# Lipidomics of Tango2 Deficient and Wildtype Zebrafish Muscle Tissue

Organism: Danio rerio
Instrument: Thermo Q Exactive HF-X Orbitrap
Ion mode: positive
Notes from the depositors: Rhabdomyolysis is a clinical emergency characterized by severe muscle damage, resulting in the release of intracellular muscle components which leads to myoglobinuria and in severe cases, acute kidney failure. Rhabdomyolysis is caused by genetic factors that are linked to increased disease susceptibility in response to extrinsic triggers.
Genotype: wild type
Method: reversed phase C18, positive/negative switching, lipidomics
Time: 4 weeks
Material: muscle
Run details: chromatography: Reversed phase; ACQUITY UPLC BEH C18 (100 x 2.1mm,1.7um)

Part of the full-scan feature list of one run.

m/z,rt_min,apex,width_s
1506.0984,9.97,6.0e6,6
1686.2029,9.97,5.2e6,6
731.5786,9.97,5.0e6,6
226.1203,9.97,4.9e6,25
384.3262,9.97,4.5e6,19
1548.1248,9.99,3.6e7,15
1500.1415,9.99,2.7e7,16
1636.1908,9.99,2.0e7,8
816.5919,9.99,1.0e7,8
1522.2263,9.99,5.8e6,6
1639.1946,10.01,5.9e6,11
1510.0938,10.01,5.2e6,9
810.5260,10.01,5.1e6,5
606.5090,10.01,4.7e6,8
1277.3540,10.01,3.3e6,12
823.5456,10.01,3.3e6,9
910.6314,10.03,2.3e7,8
522.5978,10.03,1.3e7,8
764.5779,10.03,9.0e6,6
502.3296,10.03,4.3e6,6
571.4724,10.03,2.8e6,9
496.3402,10.06,6.1e6,9
887.5653,10.08,1.9e7,7
1498.0859,10.08,1.8e7,7
218.8549,10.08,1.6e7,10
904.5919,10.08,1.5e7,6
1536.0998,10.08,1.4e7,7
928.6441,10.08,8.7e6,7
780.5912,10.10,6.0e7,16
1506.1444,10.10,5.1e7,6
1527.1644,10.10,1.7e7,20
886.6339,10.10,1.3e7,6
587.5040,10.10,5.4e6,7
341.3050,10.10,3.4e6,9
1512.1397,10.12,4.1e7,6
1660.1924,10.12,1.2e7,9
549.4882,10.12,1.0e7,11
1560.1073,10.12,8.9e6,5
1486.0890,10.12,5.6e6,9
755.5506,10.12,3.5e6,6
